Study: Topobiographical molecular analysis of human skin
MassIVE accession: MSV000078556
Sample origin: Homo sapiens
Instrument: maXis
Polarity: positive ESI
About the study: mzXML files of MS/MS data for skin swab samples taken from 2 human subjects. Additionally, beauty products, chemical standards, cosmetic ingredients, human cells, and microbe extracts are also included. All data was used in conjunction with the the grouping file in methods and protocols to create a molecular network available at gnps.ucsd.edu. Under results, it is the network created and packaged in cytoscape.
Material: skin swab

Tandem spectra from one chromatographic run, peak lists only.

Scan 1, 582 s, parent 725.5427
peak_mz = { 723.056, 722.554, 725.533, 723.554, 173.153, 115.112, 714.541, 117.092, 714.044, 231.197, 685.434, 716.519 };
relInt = { 100, 59, 49, 38, 8, 6, 5, 5, 4, 3, 3, 3 };

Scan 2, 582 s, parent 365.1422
peak_mz = { 243.096, 105.036, 149.027, 213.044 };
relInt = { 100, 46, 46, 46 };

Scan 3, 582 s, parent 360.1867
peak_mz = { 163.076, 105.033, 164.078, 358.362, 104.973, 106.036, 107.970, 141.120 };
relInt = { 100, 34, 15, 4, 4, 4, 3, 3 };

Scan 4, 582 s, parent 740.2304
peak_mz = { 740.221, 175.132, 117.092, 736.566, 621.413, 233.176, 737.575, 389.252, 447.292, 505.338, 737.500, 737.072, 563.375, 564.393, 734.197, 234.179, 734.542, 424.989, 622.414, 177.113, 270.212, 186.119, 380.749, 554.756, 108.085, 158.132, 269.726, 360.946, 410.781 };
relInt = { 100, 68, 47, 41, 39, 37, 29, 27, 26, 26, 24, 22, 18, 18, 17, 15, 15, 13, 13, 12, 11, 11, 11, 11, 10, 10, 10, 10, 10 };

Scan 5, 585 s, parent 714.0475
peak_mz = { 714.039, 173.153, 231.196, 298.740, 327.759, 711.565, 117.090, 711.220, 272.196, 385.794, 175.131, 115.112, 291.223, 174.154, 480.389, 712.483, 349.258, 301.216, 325.704, 386.302, 394.825, 185.137, 328.269, 388.283, 299.239, 366.282, 539.443, 649.960, 712.297, 233.173, 330.742, 336.768, 395.390, 455.067, 496.387, 504.866 };
relInt = { 100, 71, 43, 32, 27, 25, 23, 19, 18, 18, 15, 15, 15, 14, 13, 13, 12, 12, 12, 12, 12, 11, 11, 11, 10, 10, 10, 10, 10, 10, 10, 10, 10, 10, 10, 10 };

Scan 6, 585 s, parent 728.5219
peak_mz = { 725.532, 725.031, 726.032, 726.536, 728.511, 173.155, 115.111, 725.439, 116.115, 231.197 };
relInt = { 100, 73, 61, 27, 25, 10, 5, 4, 4, 3 };

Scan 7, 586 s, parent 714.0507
peak_mz = { 173.153, 117.093, 298.740, 327.759, 231.197, 115.110, 710.509, 711.506, 356.782, 711.549, 711.231, 712.495, 323.240, 301.223, 501.884, 635.724, 270.706, 386.812, 272.195, 328.249, 415.833, 233.172, 272.702, 175.134, 261.705, 299.248, 336.765, 365.792, 381.177, 414.826, 431.824, 712.148, 712.233, 269.719, 472.860, 711.861 };
relInt = { 100, 88, 76, 73, 68, 62, 46, 45, 43, 43, 42, 38, 34, 31, 31, 31, 30, 30, 29, 29, 29, 27, 27, 26, 26, 26, 26, 26, 26, 26, 26, 26, 26, 25, 25, 25 };

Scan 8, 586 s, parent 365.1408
peak_mz = { 365.136, 243.096, 129.984, 155.099, 158.967, 252.877, 151.095, 192.949, 347.321, 226.957 };
relInt = { 100, 3, 2, 2, 2, 2, 2, 2, 2, 1 };

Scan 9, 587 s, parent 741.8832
peak_mz = { 739.888, 740.224, 233.176, 739.544, 734.212, 734.880, 738.526, 734.542, 679.462, 737.510, 496.332, 108.085, 735.871, 117.090, 583.887, 621.413, 389.251, 309.228, 736.528, 438.289, 447.294, 506.334, 137.109, 175.133, 680.462, 738.856, 739.974, 525.346, 563.378, 380.751, 467.307, 157.122, 371.240, 487.314 };
relInt = { 100, 74, 27, 20, 18, 18, 18, 18, 17, 17, 17, 16, 15, 15, 14, 14, 13, 13, 12, 11, 10, 10, 10, 10, 10, 10, 10, 9, 9, 9, 9, 8, 8, 8 };

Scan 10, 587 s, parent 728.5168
peak_mz = { 725.029, 726.032, 725.533, 728.511, 726.536, 173.154, 115.110, 716.512, 717.016, 272.189 };
relInt = { 100, 98, 95, 27, 23, 7, 4, 4, 4, 3 };

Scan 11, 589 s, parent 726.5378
peak_mz = { 725.029, 723.056, 723.554, 722.553, 724.058, 173.152, 724.558, 115.112, 726.534, 117.091, 715.044, 231.195, 714.541, 233.174, 716.514, 371.239 };
relInt = { 100, 39, 31, 20, 15, 14, 12, 8, 7, 7, 5, 5, 4, 3, 3, 3 };

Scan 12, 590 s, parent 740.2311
peak_mz = { 740.222, 233.175, 175.134, 505.336, 737.505, 157.122, 734.557, 736.534, 734.881, 389.248, 621.416, 117.090, 736.218, 736.526, 563.379, 734.218, 447.296, 554.373, 737.592, 679.464, 735.870, 234.173, 350.265, 438.285, 291.216, 506.339, 737.065, 350.224, 737.847, 738.510, 115.075 };
relInt = { 100, 30, 24, 23, 23, 21, 20, 20, 19, 18, 17, 17, 16, 14, 14, 14, 14, 14, 14, 13, 9, 9, 9, 9, 9, 9, 9, 9, 8, 8, 8 };
